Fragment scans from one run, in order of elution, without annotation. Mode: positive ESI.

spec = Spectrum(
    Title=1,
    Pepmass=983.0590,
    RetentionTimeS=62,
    peaks=[(971.1691, 6), (945.0037, 12), (944.1147, 6), (944.0414, 7), (943.9863, 11), (924.0173, 9), (923.0045, 28), (922.1934, 5), (922.0027, 100), (921.8734, 7), (921.8251, 8), (880.9158, 9), (868.1063, 9), (865.3791, 6), (864.3619, 8), (861.9207, 8), (808.8098, 8), (802.9240, 6), (773.7343, 6), (766.7993, 8), (720.8243, 11), (667.8292, 6), (635.9119, 7), (635.1000, 5), (601.8268, 10), (552.1065, 5), (480.0645, 10), (458.0054, 15), (399.0640, 6)]
)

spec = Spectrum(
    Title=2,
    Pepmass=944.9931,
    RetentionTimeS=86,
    peaks=[(944.9809, 100), (927.8948, 25), (908.8644, 26), (817.6931, 39), (763.9999, 30), (741.7570, 23), (737.8802, 25), (711.0003, 49), (614.2669, 25), (602.8757, 35), (583.1783, 44), (576.0187, 37), (570.6922, 31), (548.8882, 38), (514.7750, 42), (481.7778, 50), (235.9560, 20), (139.0137, 35)]
)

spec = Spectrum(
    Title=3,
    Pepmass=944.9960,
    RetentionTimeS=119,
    peaks=[(944.9881, 100), (942.4903, 23), (941.8496, 38), (935.4547, 26), (928.0640, 16), (921.2937, 20), (907.6419, 26), (901.0004, 15), (900.6185, 18), (853.1302, 31), (740.9989, 27), (722.8375, 26), (689.9502, 20), (682.8879, 28), (678.8730, 19), (677.6667, 16), (636.9346, 26), (537.1635, 29), (510.7909, 24), (386.7108, 28), (350.8543, 36), (287.9138, 18), (279.2232, 23)]
)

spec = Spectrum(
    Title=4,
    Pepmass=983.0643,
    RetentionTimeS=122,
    peaks=[(943.9921, 13), (926.8696, 5), (924.0058, 10), (923.0068, 21), (922.1688, 6), (922.0054, 100), (921.8489, 12), (919.6110, 6), (883.9033, 8), (849.7137, 11), (836.8465, 7), (770.7509, 11), (751.9373, 13), (749.7258, 9), (720.0236, 7), (613.1249, 10), (603.7397, 14), (515.9978, 5), (340.7437, 9), (176.0374, 12)]
)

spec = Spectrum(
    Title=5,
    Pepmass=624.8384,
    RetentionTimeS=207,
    peaks=[(623.0334, 37), (622.2651, 15), (622.1032, 17), (622.0259, 100), (604.8784, 9), (589.1799, 14), (538.8234, 11), (526.8879, 9), (522.9619, 13), (521.2404, 9), (507.9330, 14), (505.9636, 9), (503.9712, 9), (501.2081, 11), (492.0157, 10), (486.8525, 12), (483.1357, 12), (481.9609, 10), (467.8900, 12), (459.2442, 10), (436.1161, 10), (430.1296, 10), (401.0679, 10), (375.2373, 9), (338.0921, 9), (331.2078, 16), (329.1451, 9), (309.1523, 11), (306.1361, 10), (256.9275, 11), (250.8990, 9), (242.9268, 11), (239.1335, 9), (217.9998, 10), (140.0353, 14), (134.9736, 14)]
)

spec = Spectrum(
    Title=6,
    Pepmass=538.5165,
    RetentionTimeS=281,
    peaks=[(521.5222, 7), (499.1633, 8), (463.0225, 10), (451.4899, 10), (403.0732, 9), (377.1578, 7), (365.0070, 12), (360.9543, 8), (359.1549, 11), (347.9116, 10), (335.9245, 9), (326.7548, 10), (323.8398, 8), (317.0356, 8), (304.9444, 10), (293.0848, 11), (283.2658, 17), (282.2665, 29), (266.2570, 9), (265.2993, 8), (265.2561, 21), (264.2522, 100), (256.2399, 10), (254.2547, 9), (254.0265, 9), (252.2498, 12), (237.2252, 10), (214.1395, 9), (184.1699, 12), (162.0729, 9), (135.0730, 8), (116.0410, 7), (104.0793, 8), (97.0468, 9), (81.0333, 11), (70.0382, 8)]
)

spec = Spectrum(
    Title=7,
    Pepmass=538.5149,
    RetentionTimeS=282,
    peaks=[(520.4965, 9), (520.2198, 10), (424.2213, 9), (398.0797, 9), (388.7152, 9), (378.9550, 10), (363.0156, 10), (362.9890, 11), (359.2076, 10), (337.0877, 11), (326.9021, 12), (310.8956, 11), (304.7638, 12), (292.0407, 10), (283.2642, 8), (282.2651, 30), (275.0038, 10), (272.9241, 10), (266.9290, 9), (266.2563, 9), (265.2561, 26), (264.2534, 100), (262.2480, 12), (257.7537, 8), (254.2609, 10), (252.2930, 8), (252.2495, 22), (252.0751, 11), (235.1048, 14), (229.0144, 17), (212.8525, 11), (148.9954, 12), (129.0704, 10), (113.1397, 8), (94.9735, 12), (79.0158, 11)]
)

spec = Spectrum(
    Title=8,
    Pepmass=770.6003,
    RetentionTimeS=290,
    peaks=[(768.5574, 7), (734.1809, 8), (731.2590, 7), (730.4905, 8), (709.5168, 7), (705.4090, 7), (622.0972, 9), (560.5326, 9), (519.1597, 12), (506.6037, 7), (434.1510, 8), (418.1548, 7), (401.1957, 8), (396.2061, 7), (392.9718, 8), (378.6999, 9), (323.1533, 8), (320.9556, 8), (305.2674, 8), (291.9594, 9), (280.0047, 7), (273.1017, 9), (253.1085, 8), (245.1384, 8), (234.1000, 8), (233.1064, 8), (186.0553, 8), (185.0502, 7), (184.0484, 100), (175.0076, 7), (167.0284, 8), (151.1512, 8), (133.9891, 8), (124.9689, 10), (111.0450, 9), (106.8607, 8)]
)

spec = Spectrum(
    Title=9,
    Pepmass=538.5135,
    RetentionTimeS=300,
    peaks=[(435.2738, 3), (284.2738, 3), (283.2658, 7), (282.2635, 34), (273.0850, 3), (266.2553, 8), (265.2560, 21), (264.2942, 4), (264.2517, 100), (256.8479, 3), (256.2460, 3), (252.2510, 15), (236.2156, 5), (211.0751, 3), (172.0114, 4), (162.0256, 3), (77.0411, 3)]
)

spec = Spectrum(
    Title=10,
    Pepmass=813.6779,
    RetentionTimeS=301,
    peaks=[(813.6830, 14), (811.7095, 11), (811.6599, 25), (811.6048, 14), (810.6763, 11), (756.5452, 13), (729.2492, 11), (699.1341, 11), (696.4979, 17), (666.8070, 12), (632.6224, 11), (630.5441, 12), (629.5317, 17), (608.5312, 12), (565.8016, 10), (560.5038, 11), (540.5922, 10), (535.5889, 13), (522.2484, 10), (476.2650, 12), (442.6710, 10), (366.1285, 12), (357.1794, 13), (337.0839, 15), (296.2310, 10), (278.0485, 15), (274.0802, 33), (262.2350, 10), (259.0767, 16), (239.1488, 11), (235.0864, 11), (211.0116, 11), (200.0840, 12), (185.0495, 13), (184.0508, 100), (134.9759, 10)]
)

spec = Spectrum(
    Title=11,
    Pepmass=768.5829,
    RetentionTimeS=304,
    peaks=[(768.5872, 10), (766.4973, 6), (712.2260, 6), (710.4976, 6), (707.4857, 9), (644.0342, 7), (628.5399, 6), (623.5113, 7), (585.5251, 8), (583.5150, 6), (580.1010, 6), (559.4603, 6), (437.8455, 6), (429.2153, 6), (387.2746, 6), (375.1569, 6), (355.0041, 8), (344.9886, 7), (339.2852, 6), (326.8449, 6), (324.7636, 6), (321.1445, 6), (314.9931, 6), (309.1947, 6), (298.9888, 6), (292.0886, 7), (264.2514, 7), (227.0841, 7), (209.0008, 9), (197.0476, 6), (194.9820, 7), (185.0523, 10), (184.0497, 100), (177.0230, 6), (176.0414, 8), (145.0777, 6)]
)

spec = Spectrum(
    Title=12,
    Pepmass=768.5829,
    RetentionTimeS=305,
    peaks=[(735.0754, 10), (726.5255, 9), (710.5129, 10), (709.5118, 27), (707.4955, 16), (628.5696, 14), (611.8760, 10), (582.9004, 11), (563.5373, 16), (560.4959, 13), (502.3085, 12), (439.1525, 12), (419.0660, 11), (379.1759, 10), (368.1434, 11), (337.2595, 9), (315.8898, 11), (303.0588, 10), (302.9515, 10), (293.2074, 10), (276.9228, 12), (270.9605, 9), (265.9377, 11), (258.0859, 10), (253.0737, 10), (242.1314, 10), (233.0609, 9), (229.0988, 11), (185.9659, 11), (184.0493, 100), (176.0393, 11), (163.9795, 11), (146.9566, 14), (140.0613, 10), (129.0750, 15), (124.9718, 12)]
)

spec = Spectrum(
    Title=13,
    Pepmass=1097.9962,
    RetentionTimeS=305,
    peaks=[(1010.8809, 9), (944.5980, 11), (917.9973, 10), (893.5047, 10), (863.0422, 9), (790.5801, 10), (754.8301, 15), (754.5571, 10), (728.7133, 9), (725.5507, 9), (723.5173, 8), (668.5234, 10), (615.4561, 10), (577.7428, 10), (577.4609, 9), (563.5159, 14), (562.5066, 22), (561.6036, 9), (561.5013, 32), (560.4991, 100), (560.3350, 13), (559.4648, 9), (497.2111, 10), (451.1606, 9), (422.2504, 8), (409.2875, 10), (401.0803, 11), (362.2057, 11), (337.0843, 8), (302.1527, 11), (263.1021, 9), (229.1259, 9), (160.9939, 11), (150.9484, 13), (86.0590, 11), (80.9134, 12)]
)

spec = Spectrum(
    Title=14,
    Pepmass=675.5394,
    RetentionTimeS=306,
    peaks=[(655.8677, 21), (584.1441, 11), (583.2412, 11), (562.5489, 12), (560.4911, 12), (546.2975, 12), (513.9954, 16), (508.7538, 11), (505.2981, 10), (501.0217, 12), (493.2455, 13), (452.2000, 14), (445.1636, 15), (400.0816, 11), (399.2708, 15), (396.9187, 10), (379.9932, 11), (349.8872, 11), (320.9699, 14), (313.1504, 19), (313.1222, 13), (311.2500, 14), (310.8678, 10), (305.0174, 14), (300.2723, 13), (279.0840, 13), (251.1103, 10), (243.1224, 21), (210.0944, 15), (184.0502, 100), (183.9164, 18), (140.0405, 51), (135.0500, 18), (133.0540, 17), (122.8755, 12), (96.0444, 11)]
)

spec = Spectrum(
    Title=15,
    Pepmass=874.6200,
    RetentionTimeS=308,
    peaks=[(872.0767, 10), (822.3274, 13), (813.0391, 10), (726.8470, 12), (636.4087, 11), (611.5269, 13), (592.9697, 10), (565.1687, 12), (560.5035, 23), (551.8267, 11), (537.3115, 11), (527.7285, 10), (470.8968, 10), (454.3289, 11), (351.7527, 10), (338.0978, 12), (337.0924, 100), (336.9456, 10), (332.0879, 11), (304.9757, 10), (287.0411, 11), (268.9060, 13), (256.9501, 14), (242.1809, 10), (242.1376, 14), (190.0304, 10), (185.1047, 11), (185.0668, 10), (184.0553, 22), (176.0429, 10), (167.0516, 10), (162.9677, 12), (156.0176, 12), (146.9525, 19), (132.0490, 12), (83.0200, 13)]
)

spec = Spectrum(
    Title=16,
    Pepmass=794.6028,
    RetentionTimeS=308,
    peaks=[(668.5079, 12), (655.5504, 16), (616.4626, 12), (605.5565, 17), (591.8568, 14), (590.5421, 22), (588.4521, 14), (587.5459, 13), (565.8920, 17), (561.5058, 12), (498.2134, 15), (453.9561, 13), (421.0421, 12), (410.9542, 13), (362.9135, 13), (349.0436, 12), (339.1643, 15), (310.1391, 13), (301.1100, 14), (280.8937, 15), (243.1286, 12), (233.0609, 14), (209.1014, 13), (207.9748, 21), (184.0518, 100), (159.0472, 12), (156.0461, 12), (155.0417, 34), (134.9691, 23), (124.9673, 12), (111.0891, 14), (105.0798, 12), (97.0645, 26), (95.0472, 15), (85.0638, 17), (70.0665, 15)]
)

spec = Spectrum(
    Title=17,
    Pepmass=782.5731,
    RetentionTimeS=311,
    peaks=[(782.5676, 14), (778.5197, 9), (725.5495, 8), (723.5478, 8), (666.4653, 8), (645.5938, 9), (601.5238, 8), (599.5019, 20), (578.5219, 8), (557.0036, 8), (540.4587, 8), (502.4861, 8), (492.4970, 9), (480.3044, 8), (459.2574, 9), (430.8931, 10), (410.0399, 10), (358.0482, 11), (337.0915, 17), (322.0036, 9), (316.0735, 11), (294.1647, 8), (292.0953, 8), (233.0882, 8), (199.1572, 8), (184.0484, 100), (167.0593, 9), (165.0710, 9), (164.9702, 10), (149.1048, 9), (136.0431, 9), (135.0869, 9), (109.0689, 8), (109.0363, 9), (103.9738, 8), (60.0360, 8)]
)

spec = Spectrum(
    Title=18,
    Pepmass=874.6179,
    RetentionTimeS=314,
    peaks=[(872.3933, 11), (789.4007, 11), (767.5592, 9), (756.5729, 11), (716.8165, 10), (629.1475, 9), (609.1152, 10), (572.0704, 11), (561.5037, 9), (560.5089, 27), (540.1581, 9), (513.2337, 10), (500.6788, 10), (477.4085, 13), (437.2048, 10), (410.9097, 9), (366.1269, 9), (344.9255, 10), (339.0885, 12), (338.1014, 38), (337.6793, 9), (337.0927, 100), (334.1123, 10), (313.2663, 10), (267.1613, 11), (262.1515, 11), (231.0764, 11), (216.9942, 10), (215.1181, 12), (184.0619, 10), (176.0480, 10), (169.0800, 10), (164.8998, 13), (146.9613, 12), (132.0718, 11), (102.0242, 12)]
)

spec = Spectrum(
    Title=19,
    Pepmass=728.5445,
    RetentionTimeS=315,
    peaks=[(669.4716, 9), (668.9137, 9), (666.4789, 12), (592.7829, 10), (589.5501, 8), (586.5235, 9), (545.3219, 9), (512.2479, 9), (486.7037, 8), (456.8661, 10), (412.2406, 8), (401.7731, 9), (362.2660, 10), (361.2601, 19), (343.1740, 8), (338.2716, 8), (337.2592, 12), (308.2862, 9), (279.2497, 11), (272.1532, 9), (229.0776, 9), (203.1528, 10), (202.1254, 8), (189.1078, 9), (185.0499, 8), (184.0511, 100), (180.1501, 9), (150.9800, 13), (146.9551, 11), (133.9914, 10), (129.0379, 11), (124.0908, 11), (101.0723, 9), (97.0664, 10), (95.0472, 9), (92.0238, 10)]
)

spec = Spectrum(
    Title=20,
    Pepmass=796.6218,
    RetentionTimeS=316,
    peaks=[(796.6191, 14), (794.7437, 9), (793.4161, 12), (757.5138, 9), (755.5045, 9), (735.5244, 8), (676.3793, 9), (608.5414, 8), (589.5857, 11), (589.0934, 9), (562.4996, 9), (560.5023, 9), (530.3482, 9), (527.0161, 10), (508.3680, 11), (485.3057, 9), (424.2911, 9), (388.8486, 8), (351.2382, 9), (340.2561, 9), (337.2667, 19), (319.2908, 8), (277.9194, 9), (260.0666, 10), (258.7953, 9), (255.1081, 9), (251.1102, 9), (219.1581, 9), (201.0838, 8), (185.0545, 20), (184.0501, 100), (173.1032, 11), (149.9630, 9), (146.9565, 10), (134.9691, 10), (86.0598, 11)]
)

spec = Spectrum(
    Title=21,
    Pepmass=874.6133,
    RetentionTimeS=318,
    peaks=[(870.2341, 9), (759.2164, 9), (724.5654, 9), (718.8619, 10), (703.0771, 12), (697.5299, 9), (681.9017, 9), (607.0663, 11), (605.2114, 9), (601.1298, 10), (586.4091, 10), (560.4955, 33), (502.2014, 11), (469.3019, 9), (436.1995, 9), (399.1396, 9), (393.9457, 8), (379.2223, 13), (370.1524, 10), (359.0118, 9), (343.1446, 10), (338.0944, 15), (337.0944, 100), (319.1772, 8), (250.1471, 14), (241.0930, 10), (240.0538, 10), (237.1223, 10), (221.0665, 9), (186.0555, 11), (184.0499, 11), (146.9589, 11), (141.0962, 12), (120.0518, 11), (109.0134, 8), (104.0346, 11)]
)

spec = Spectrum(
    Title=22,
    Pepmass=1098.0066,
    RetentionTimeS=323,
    peaks=[(819.4852, 4), (783.5641, 4), (768.5843, 4), (754.7699, 5), (746.4990, 5), (742.5806, 4), (724.5496, 5), (721.3479, 5), (701.0967, 4), (693.0665, 4), (673.6834, 6), (605.8866, 4), (601.5248, 4), (564.8426, 4), (564.7859, 5), (562.5771, 4), (562.4981, 14), (561.5020, 57), (560.8150, 4), (560.4977, 100), (560.4331, 4), (559.2908, 7), (556.6470, 5), (540.4633, 5), (531.5668, 4), (530.8842, 6), (522.3397, 5), (520.5104, 6), (482.3106, 5), (445.2768, 4), (418.2687, 5), (380.0319, 6), (292.8568, 4), (251.1575, 4), (236.0570, 6), (175.0050, 4)]
)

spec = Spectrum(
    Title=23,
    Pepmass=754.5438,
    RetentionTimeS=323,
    peaks=[(754.5406, 16), (711.5680, 9), (697.5115, 14), (695.4518, 9), (615.5796, 9), (613.5626, 17), (610.6374, 9), (609.5473, 11), (560.4945, 27), (510.3198, 10), (423.2885, 13), (392.2832, 14), (364.2765, 14), (361.2647, 12), (337.2616, 21), (334.0471, 9), (314.1537, 10), (285.2016, 10), (269.2158, 10), (263.1891, 9), (253.2666, 11), (217.1203, 10), (215.8215, 12), (211.0927, 9), (205.1072, 10), (203.1557, 9), (202.0096, 10), (184.0503, 100), (176.0402, 13), (175.0997, 9), (141.0609, 9), (129.0244, 11), (112.0826, 12), (107.0520, 10), (62.0015, 9), (53.8974, 12)]
)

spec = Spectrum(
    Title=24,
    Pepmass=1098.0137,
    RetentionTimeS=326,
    peaks=[(768.6008, 4), (727.5631, 3), (725.5665, 3), (592.3984, 3), (562.5082, 14), (561.4995, 49), (560.4966, 100), (560.2476, 3), (559.1262, 3), (524.2420, 4), (480.7532, 3), (478.0981, 3), (366.1172, 3), (313.0166, 3), (224.8604, 3), (130.9727, 3)]
)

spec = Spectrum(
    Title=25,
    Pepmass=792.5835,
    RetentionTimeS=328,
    peaks=[(792.5905, 8), (790.5631, 9), (741.5462, 6), (733.5257, 7), (696.9865, 6), (685.2021, 6), (631.2636, 5), (606.5316, 19), (605.5455, 11), (579.9092, 5), (561.4926, 9), (560.5015, 7), (521.5040, 5), (502.4955, 6), (502.3306, 5), (492.5233, 7), (458.2397, 6), (409.0300, 7), (370.7187, 6), (353.2643, 6), (352.2689, 7), (339.2679, 16), (307.9199, 6), (300.1276, 6), (282.1645, 6), (264.2512, 6), (257.0743, 6), (250.1126, 5), (193.9920, 6), (186.0568, 5), (185.0523, 13), (184.0862, 8), (184.0504, 100), (146.9554, 5), (140.0448, 6), (136.0523, 6)]
)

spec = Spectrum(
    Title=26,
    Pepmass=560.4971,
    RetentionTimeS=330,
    peaks=[(560.4969, 100), (552.8123, 4), (544.8254, 5), (542.5032, 6), (523.3033, 6), (521.3270, 9), (503.2979, 5), (503.1864, 5), (501.1639, 7), (498.3464, 3), (498.2443, 7), (471.1987, 3), (446.5151, 7), (387.1726, 4), (354.2851, 4), (337.0832, 4), (323.8863, 5), (302.2252, 7), (276.1293, 5), (273.9795, 5), (268.9026, 7), (262.2449, 9), (252.0594, 5), (233.0001, 4), (184.0512, 8), (182.0606, 4), (176.0402, 5), (171.0298, 3), (166.0329, 6), (153.0983, 7), (151.0876, 6), (141.9170, 7), (135.0823, 5), (134.9829, 4)]
)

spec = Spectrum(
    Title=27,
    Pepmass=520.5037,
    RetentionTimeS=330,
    peaks=[(502.4999, 17), (477.2319, 12), (459.2488, 15), (453.7907, 11), (423.1985, 16), (355.9972, 12), (351.2643, 19), (339.2795, 14), (337.2558, 12), (337.0952, 11), (336.2708, 14), (332.2074, 12), (326.2663, 14), (312.0325, 15), (283.2743, 14), (282.2688, 22), (280.1012, 11), (276.9955, 12), (267.2602, 12), (266.1290, 13), (265.2530, 29), (264.2532, 100), (259.9448, 15), (256.2494, 15), (252.2534, 13), (197.1310, 12), (196.0772, 15), (184.0477, 98), (164.9024, 11), (162.0223, 14), (160.9964, 16), (146.9541, 14), (139.0817, 13), (135.0892, 17), (132.9599, 11), (126.0231, 14)]
)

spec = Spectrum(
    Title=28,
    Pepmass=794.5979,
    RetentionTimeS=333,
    peaks=[(794.6010, 48), (792.9962, 14), (792.5853, 40), (792.5093, 12), (790.5798, 10), (790.5071, 11), (752.9740, 10), (739.6851, 16), (726.5413, 11), (650.1779, 10), (607.5474, 26), (606.5509, 20), (605.5408, 12), (601.4954, 11), (561.4969, 11), (560.4824, 31), (492.3909, 10), (441.2211, 13), (414.0711, 15), (376.6830, 16), (366.1187, 11), (340.2891, 10), (339.2724, 19), (337.1015, 11), (258.1049, 13), (257.0807, 11), (256.1158, 11), (255.1084, 12), (254.0360, 13), (219.0345, 13), (186.0553, 11), (185.0547, 20), (184.0502, 100), (168.0501, 11), (86.0590, 11), (71.9756, 12)]
)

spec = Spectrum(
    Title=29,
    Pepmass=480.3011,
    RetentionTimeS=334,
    peaks=[(477.4188, 9), (413.2627, 9), (389.1664, 9), (380.1482, 9), (366.0828, 9), (341.3499, 12), (341.2858, 8), (340.3406, 11), (340.2819, 20), (339.3365, 12), (339.2740, 100), (337.0882, 9), (324.3266, 12), (307.1634, 8), (265.2374, 9), (259.1537, 9), (247.2236, 18), (224.0801, 8), (212.9948, 9), (203.0396, 8), (199.0927, 8), (198.0253, 8), (184.0450, 12), (139.0867, 11), (137.0981, 14), (135.0888, 14), (129.0705, 7), (120.0486, 20), (110.0248, 14), (109.0695, 8), (107.0520, 11), (97.0681, 12), (97.0312, 8), (96.0581, 10), (93.0329, 12), (83.0436, 10)]
)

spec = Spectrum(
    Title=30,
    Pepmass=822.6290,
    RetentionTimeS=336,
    peaks=[(820.6043, 13), (820.5272, 9), (818.5809, 12), (805.0667, 10), (799.6498, 9), (785.5299, 9), (762.5233, 12), (754.5135, 9), (709.5191, 10), (694.0195, 8), (681.4973, 8), (640.5529, 10), (628.6096, 9), (616.3541, 9), (591.1075, 9), (579.7993, 9), (561.5012, 11), (475.2033, 9), (469.2375, 9), (425.3198, 8), (384.0498, 8), (367.2324, 9), (365.1173, 10), (340.2453, 11), (317.8504, 10), (293.9909, 9), (283.1306, 12), (281.1137, 9), (264.2481, 12), (251.0820, 11), (227.1530, 10), (185.0540, 11), (184.0503, 100), (183.1272, 9), (136.0408, 16), (103.0190, 8)]
)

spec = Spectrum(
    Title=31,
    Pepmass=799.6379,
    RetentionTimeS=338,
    peaks=[(796.6520, 6), (796.6147, 6), (742.5637, 5), (737.8589, 4), (724.4745, 4), (617.5537, 4), (602.5978, 5), (599.5031, 5), (590.5564, 5), (560.5019, 7), (473.2810, 5), (459.2502, 5), (415.1763, 6), (395.8499, 5), (367.1789, 5), (355.7197, 6), (331.1574, 5), (270.1723, 4), (264.2480, 5), (259.1569, 4), (219.1572, 14), (198.0812, 7), (191.0458, 5), (185.0992, 6), (185.0531, 16), (184.0949, 5), (184.0505, 100), (174.8893, 5), (173.0797, 4), (146.9546, 4), (145.1902, 6), (134.9691, 4), (109.0632, 4), (104.0143, 5), (87.0598, 5), (56.9283, 5)]
)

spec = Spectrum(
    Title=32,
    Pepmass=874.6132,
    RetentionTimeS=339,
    peaks=[(803.9558, 5), (792.5674, 5), (707.4644, 4), (613.5374, 5), (561.4976, 19), (560.5004, 23), (480.3001, 4), (473.8305, 4), (465.8460, 4), (422.7612, 5), (421.1971, 4), (407.2991, 4), (366.1436, 5), (341.3463, 4), (339.1070, 5), (338.1506, 5), (338.0938, 17), (337.2589, 6), (337.0919, 100), (336.1068, 5), (335.2145, 8), (335.1721, 6), (334.2106, 4), (333.7895, 5), (333.1502, 6), (317.8894, 4), (316.0065, 4), (313.1855, 5), (270.9623, 4), (221.0577, 4), (185.0560, 4), (184.0470, 7), (146.9566, 5), (111.0828, 6), (99.0158, 6), (60.0298, 5)]
)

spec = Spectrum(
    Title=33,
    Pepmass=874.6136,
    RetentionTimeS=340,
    peaks=[(872.6525, 5), (859.5071, 5), (841.4373, 5), (814.4061, 5), (778.5256, 5), (773.5084, 5), (766.5799, 5), (757.5034, 5), (723.4876, 6), (698.5938, 6), (697.5276, 6), (681.4196, 6), (613.4409, 5), (600.5017, 7), (561.4996, 13), (560.5018, 29), (443.1695, 7), (431.1657, 5), (420.2838, 6), (397.1010, 7), (366.1209, 7), (348.1900, 6), (340.0987, 8), (339.2354, 9), (339.0952, 9), (338.0962, 30), (337.1410, 16), (337.0930, 100), (335.1491, 6), (290.3177, 6), (185.0493, 5), (184.0518, 14), (182.0553, 6), (163.1227, 5), (162.0502, 6), (136.0501, 7)]
)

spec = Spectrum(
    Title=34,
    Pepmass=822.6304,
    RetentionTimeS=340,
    peaks=[(818.5887, 6), (767.0368, 6), (760.5466, 11), (755.5132, 7), (754.5225, 7), (723.5295, 8), (633.8489, 6), (632.3933, 7), (624.9965, 7), (563.4217, 8), (560.4868, 10), (549.4758, 7), (502.3220, 6), (482.3327, 6), (465.1985, 7), (377.8997, 7), (298.1129, 6), (283.1340, 6), (283.0738, 6), (266.2394, 7), (266.0805, 8), (262.9248, 6), (234.1762, 7), (221.1258, 9), (211.0957, 7), (185.0512, 8), (184.0507, 100), (176.0535, 6), (168.0425, 8), (162.9323, 6), (146.9532, 7), (137.1237, 6), (132.8615, 6), (127.1216, 6), (110.0332, 7), (87.0619, 8)]
)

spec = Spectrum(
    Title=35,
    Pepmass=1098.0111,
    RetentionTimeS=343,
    peaks=[(562.5034, 11), (561.5016, 47), (560.4964, 100)]
)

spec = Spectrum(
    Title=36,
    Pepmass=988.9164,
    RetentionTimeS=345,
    peaks=[(933.5105, 12), (867.5851, 11), (832.4591, 12), (782.5597, 16), (768.5837, 15), (765.3411, 11), (754.5379, 19), (742.5367, 13), (690.5093, 11), (680.8533, 11), (666.4781, 11), (664.6085, 15), (646.5989, 12), (628.6239, 11), (623.1235, 13), (563.5107, 11), (562.4965, 23), (561.5010, 36), (560.7723, 12), (560.4971, 100), (560.0099, 13), (547.7477, 12), (537.2972, 12), (457.2740, 13), (452.4195, 15), (448.8998, 11), (433.7076, 14), (431.0785, 13), (390.7835, 15), (339.1018, 12), (338.0848, 11), (328.1649, 12), (267.1482, 14), (229.1016, 11), (189.0202, 10), (120.0463, 15)]
)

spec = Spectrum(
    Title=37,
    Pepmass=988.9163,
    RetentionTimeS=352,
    peaks=[(933.7532, 9), (808.5609, 11), (729.5714, 10), (709.4902, 9), (681.5587, 10), (667.6389, 9), (665.6302, 10), (567.3442, 8), (563.5483, 9), (562.4984, 19), (561.4971, 21), (560.4966, 100), (532.2678, 10), (531.2501, 10), (530.6959, 14), (508.1660, 9), (493.7546, 8), (471.2890, 8), (457.2314, 9), (455.8551, 10), (453.2358, 10), (453.1977, 9), (451.4124, 12), (451.3003, 11), (451.2700, 9), (450.3582, 9), (450.2865, 8), (443.0349, 9), (360.1651, 9), (325.9142, 8), (234.9279, 8), (198.1100, 9), (175.0496, 12), (173.0482, 8), (159.0846, 10), (138.0237, 9)]
)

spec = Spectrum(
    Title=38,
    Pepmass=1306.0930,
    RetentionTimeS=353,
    peaks=[(842.4733, 6), (830.4980, 6), (794.5948, 6), (790.4390, 6), (772.5867, 7), (772.5120, 5), (770.5871, 13), (770.5166, 5), (769.5865, 37), (768.5863, 100), (768.4233, 7), (767.5704, 14), (766.5742, 49), (764.5460, 6), (762.6152, 5), (762.5328, 7), (761.6548, 7), (746.6098, 6), (740.5765, 6), (731.2686, 5), (725.5579, 10), (711.4980, 5), (651.0239, 5), (649.2245, 6), (630.6236, 5), (580.4159, 6), (561.4922, 8), (534.2690, 6), (524.3536, 7), (520.5050, 6), (484.2634, 7), (417.9510, 6), (366.1313, 12), (337.0801, 5), (247.0932, 6), (184.0520, 11)]
)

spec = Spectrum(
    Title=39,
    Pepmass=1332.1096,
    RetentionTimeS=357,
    peaks=[(1125.2313, 8), (1092.7416, 7), (905.4994, 8), (819.6097, 8), (797.5961, 8), (797.5479, 7), (796.6221, 18), (795.6076, 37), (794.7477, 10), (794.5956, 100), (794.5253, 10), (793.5818, 22), (793.3765, 8), (792.5853, 64), (790.5695, 11), (779.6010, 8), (768.5841, 11), (748.4366, 9), (746.5436, 8), (742.1901, 7), (729.7648, 9), (727.5593, 8), (726.5557, 8), (725.5634, 15), (723.5186, 10), (716.3267, 9), (707.5272, 8), (698.5457, 9), (696.1938, 8), (651.2831, 7), (614.3957, 10), (606.5420, 7), (560.6310, 10), (361.2639, 11), (262.1256, 10), (184.0477, 10)]
)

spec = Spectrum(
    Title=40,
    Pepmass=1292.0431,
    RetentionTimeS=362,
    peaks=[(833.6470, 9), (795.6069, 7), (794.5850, 7), (792.6379, 7), (770.6188, 7), (759.8353, 7), (758.5919, 7), (758.5294, 7), (757.5612, 20), (756.5475, 39), (755.9989, 6), (755.5311, 56), (754.6458, 15), (754.5353, 100), (752.5828, 9), (751.7034, 7), (751.3546, 8), (750.5414, 12), (746.5931, 7), (744.5720, 6), (731.0491, 7), (728.5090, 7), (726.5563, 8), (725.5522, 10), (720.6003, 7), (696.5088, 8), (667.4851, 8), (632.2678, 7), (611.5386, 10), (592.3837, 7), (561.4835, 7), (560.4929, 7), (551.0515, 8), (423.2679, 8), (387.2977, 7), (184.0502, 16)]
)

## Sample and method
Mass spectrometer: maXis
Sample: run type: blank; method: C18 reversed-phase, positive ESI, maXis qTOF
Study: Cross Sectional CF Sputum Samples
